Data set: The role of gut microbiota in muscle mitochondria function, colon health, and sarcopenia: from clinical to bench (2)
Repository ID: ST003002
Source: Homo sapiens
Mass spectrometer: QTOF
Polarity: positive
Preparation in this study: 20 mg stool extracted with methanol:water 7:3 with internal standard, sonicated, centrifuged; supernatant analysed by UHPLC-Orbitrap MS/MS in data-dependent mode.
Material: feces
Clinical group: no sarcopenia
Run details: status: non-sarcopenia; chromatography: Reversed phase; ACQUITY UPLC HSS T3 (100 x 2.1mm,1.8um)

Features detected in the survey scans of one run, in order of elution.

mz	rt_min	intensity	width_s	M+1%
111.080	4.19	2.5e2	5	-
253.104	4.19	2.5e2	3	-
396.230	4.19	6.7e2	3	-
141.040	4.19	3.4e2	9	-
180.102	4.19	2.8e2	3	-
107.967	4.20	4.6e2	37	-
175.028	4.20	3.4e2	17	-
255.121	4.20	3.3e2	8	-
276.180	4.20	3.0e2	6	-
465.320	4.21	7.2e2	3	-
311.146	4.21	4.1e2	24	-
293.136	4.22	8.6e2	34	-
251.126	4.22	6.4e2	65	-
197.153	4.22	5.6e2	11	-
141.091	4.22	4.3e2	50	-
107.086	4.22	3.4e2	7	-
259.939	4.22	2.9e2	4	-
240.987	4.22	2.7e2	2	-
299.147	4.23	3.3e2	20	-
74.932	4.23	2.8e2	3	-
237.148	4.24	7.1e2	31	-
85.065	4.24	4.1e2	14	-
93.070	4.24	3.6e2	11	-
130.108	4.24	3.3e2	4	-
71.050	4.25	3.1e2	9	-
169.086	4.25	2.6e2	6	-
265.023	4.27	4.7e2	2	-
159.992	4.27	3.5e2	10	-
334.165	4.28	2.8e2	2	-
317.175	4.29	5.6e2	2	-
335.185	4.30	4.3e2	2	-
279.158	4.31	6.4e2	55	-
637.321	4.31	5.6e2	3	-
157.974	4.32	2.7e2	5	-
277.107	4.33	7.0e2	2	-
57.071	4.33	6.2e2	9	-
337.162	4.33	5.2e2	67	-
201.087	4.34	8.9e2	7	-
264.075	4.35	6.8e2	7	-
492.367	4.35	5.3e2	3	-
283.083	4.35	4.0e2	5	-
145.018	4.35	3.1e2	4	-
55.054	4.36	7.4e2	9	-
245.123	4.36	5.1e2	7	-
363.177	4.37	2.7e2	4	-
101.096	4.38	7.6e2	9	-
343.103	4.38	5.7e2	7	-
319.153	4.38	5.0e2	21	-
83.086	4.39	6.7e2	9	-
130.108	4.39	2.8e2	3	-
301.143	4.39	5.1e2	2	-
309.167	4.41	3.7e2	10	-
95.086	4.41	3.7e2	6	-
367.209	4.41	3.4e2	2	-
283.152	4.41	2.9e2	4	-
302.986	4.42	6.3e2	2	-
269.137	4.42	3.1e2	6	-
235.000	4.43	3.8e2	3	-
167.106	4.43	3.5e2	4	-
339.188	4.44	7.1e2	5	-
311.146	4.44	3.7e2	7	-
193.122	4.44	3.1e2	6	-
182.082	4.44	9.4e2	3	-
195.137	4.44	6.3e2	28	-
164.071	4.44	5.8e2	2	-
361.092	4.44	3.7e2	2	-
492.367	4.45	6.6e2	3	-
159.992	4.47	3.1e2	21	-
162.087	4.48	9.3e2	4	-
134.091	4.48	8.0e2	3	-
135.098	4.48	7.6e2	3	-
133.084	4.48	5.6e2	3	-
164.104	4.48	5.0e2	2	-
282.211	4.48	4.7e2	4	-
161.078	4.48	4.1e2	3	-
421.262	4.48	3.6e2	2	-
80.948	4.48	3.5e2	9	-
258.129	4.49	7.4e2	2	-
146.092	4.49	3.9e2	3	-
306.264	4.50	6.0e2	3	-
101.071	4.50	2.7e2	2	-
611.342	4.52	6.0e2	5	-
259.940	4.52	2.2e2	4	-
182.081	4.53	4.6e2	2	-
179.107	4.54	4.1e2	8	-
251.125	4.54	8.4e2	10	-
267.120	4.54	3.6e2	4	-
355.173	4.54	3.3e2	8	-
123.081	4.55	4.1e2	10	-
339.179	4.55	3.1e2	10	-
151.074	4.55	2.4e2	3	-
211.133	4.56	8.5e2	10	-
95.049	4.56	4.2e2	12	-
323.185	4.56	4.1e2	12	-
209.117	4.56	4.0e2	4	-
197.117	4.57	6.1e2	12	-
367.209	4.57	5.7e2	10	-
277.141	4.57	5.0e2	37	-
418.212	4.57	4.9e2	5	-
237.110	4.57	4.6e2	12	-
197.153	4.58	4.9e2	11	-
167.106	4.58	3.8e2	7	-
311.146	4.58	3.3e2	3	-
239.126	4.58	5.1e2	11	-
332.206	4.58	4.2e2	36	-
307.152	4.58	4.1e2	22	-
155.974	4.58	3.2e2	8	-
305.185	4.59	7.5e2	6	-
363.178	4.59	2.7e2	6	-
181.024	4.60	9.3e2	3	-
241.143	4.60	4.9e2	12	-
130.108	4.60	2.9e2	6	-
224.186	4.61	9.6e2	4	-
245.115	4.61	7.1e2	4	-
319.164	4.61	5.8e2	2	-
133.086	4.62	7.0e2	3	-
145.123	4.62	3.4e2	2	-
420.228	4.63	7.3e2	4	-
95.085	4.63	5.0e2	15	-
267.158	4.63	4.9e2	11	-
269.137	4.63	4.6e2	12	-
195.118	4.63	3.4e2	2	-
350.214	4.63	3.0e2	7	-
240.987	4.65	3.2e2	3	-
234.076	4.65	3.1e2	2	-
263.125	4.65	2.9e2	14	-
255.159	4.66	5.4e2	12	-
251.163	4.66	4.5e2	9	-
311.145	4.66	2.8e2	4	-
253.180	4.66	2.8e2	8	-
200.128	4.67	5.5e2	2	-
297.168	4.67	4.7e2	12	-
130.065	4.67	4.7e2	2	-
413.120	4.67	3.9e2	2	-
325.199	4.67	3.7e2	4	-
365.193	4.67	3.6e2	11	-
408.165	4.68	6.0e2	2	-
199.133	4.68	4.2e2	12	-
307.190	4.68	3.2e2	8	-
127.015	4.68	7.0e2	2	-
141.091	4.68	4.4e2	4	-
615.313	4.72	3.3e2	3	-
317.151	4.73	4.2e2	6	-
267.120	4.73	3.1e2	2	-
196.096	4.79	4.2e2	2	-
197.117	4.79	2.9e2	5	-
353.206	4.80	7.7e2	3	-
180.102	4.81	9.3e2	3	-
305.184	4.81	6.9e2	4	-
319.163	4.81	3.4e2	7	-
175.028	4.81	3.1e2	5	-
241.144	4.83	3.5e2	12	-
448.222	4.84	2.9e2	2	-
448.341	4.85	6.0e2	5	-
210.021	4.85	5.7e2	2	-
159.992	4.85	2.9e2	5	-
141.091	4.85	2.9e2	5	-
430.331	4.86	4.2e2	4	-
197.153	4.86	3.0e2	8	-
211.133	4.87	5.2e2	47	-
212.129	4.87	4.4e2	3	-
309.167	4.87	3.6e2	7	-
322.106	4.88	4.4e2	2	-
332.206	4.88	3.1e2	12	-
277.140	4.88	3.9e2	29	-
363.177	4.88	3.5e2	6	-
336.199	4.89	4.7e2	5	-
258.145	4.89	3.6e2	2	-
389.204	4.90	8.3e2	3	-
295.152	4.90	5.5e2	48	-
450.239	4.90	5.0e2	2	-
357.178	4.90	5.0e2	6	-
367.209	4.91	5.0e2	16	-
95.049	4.91	3.7e2	16	-
265.180	4.91	2.9e2	3	-
193.122	4.92	4.9e2	24	-
263.127	4.92	2.9e2	3	-
293.136	4.93	5.9e2	16	-
387.189	4.93	5.2e2	2	-
199.133	4.93	4.1e2	22	-
611.341	4.93	4.0e2	7	-
439.163	4.93	3.9e2	4	-
235.131	4.95	7.2e2	41	-
253.180	4.95	3.3e2	16	-
99.044	4.96	4.4e2	20	-
175.028	4.96	3.1e2	5	-
109.065	4.96	2.6e2	3	-
269.174	4.97	3.0e2	9	-
588.314	4.98	3.0e2	2	-
113.060	4.98	4.8e2	54	-
448.341	4.98	4.2e2	3	-
239.126	4.98	3.3e2	15	-
351.215	4.98	2.8e2	6	-
309.205	5.00	8.5e2	50	-
363.177	5.00	3.6e2	5	-
337.162	5.00	3.4e2	23	-
255.159	5.01	4.5e2	37	-
159.992	5.01	3.9e2	7	-
213.149	5.02	6.8e2	21	-
349.198	5.02	5.9e2	124	-
